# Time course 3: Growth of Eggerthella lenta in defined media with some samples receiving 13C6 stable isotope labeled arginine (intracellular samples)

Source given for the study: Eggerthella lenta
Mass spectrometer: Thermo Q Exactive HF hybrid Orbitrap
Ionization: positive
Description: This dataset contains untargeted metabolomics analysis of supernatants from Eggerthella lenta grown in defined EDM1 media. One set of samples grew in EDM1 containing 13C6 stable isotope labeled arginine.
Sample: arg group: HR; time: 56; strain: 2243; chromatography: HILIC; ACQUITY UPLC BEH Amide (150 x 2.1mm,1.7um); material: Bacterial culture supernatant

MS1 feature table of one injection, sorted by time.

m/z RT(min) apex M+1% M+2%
134.0997 4.27 4.6e4 - -
141.9673 4.28 9.0e4 - -
196.1511 4.28 7.2e4 - -
141.9715 4.28 6.0e4 - -
140.9667 4.28 4.8e4 - -
241.2281 4.28 4.6e4 - -
214.0672 4.29 2.6e5 - -
214.1235 4.30 8.0e4 - -
131.0897 4.30 4.5e4 - -
214.1462 4.31 2.9e5 12 -
151.0966 4.31 5.5e4 - -
198.1742 4.31 5.5e4 - -
196.1803 4.32 2.3e5 - -
215.1053 4.32 1.2e5 - -
198.1962 4.32 1.0e5 - -
159.0268 4.32 4.9e4 - -
196.1615 4.33 2.4e5 - -
385.1244 4.33 6.1e4 - -
394.3527 4.33 4.7e4 - -
197.1679 4.34 9.1e4 - -
404.8164 4.36 5.3e4 - -
237.2326 4.37 8.6e4 - -
152.0707 4.37 5.5e4 - -
213.9760 4.37 5.1e4 - -
214.1090 4.38 3.4e5 - -
214.1498 4.38 2.0e5 - -
182.9765 4.38 1.9e5 - -
96.9611 4.38 1.3e5 - -
195.1234 4.38 1.2e5 - -
213.2075 4.38 9.7e4 - -
214.9775 4.38 9.4e4 - -
159.0766 4.38 8.8e4 - -
214.0529 4.38 6.9e4 - -
145.1054 4.38 6.6e4 - -
183.0012 4.38 6.0e4 - -
99.9692 4.38 5.0e4 - -
183.9851 4.39 1.5e5 - -
104.1071 4.39 1.0e5 - -
217.0981 4.39 7.2e4 - -
276.8972 4.39 7.0e4 - -
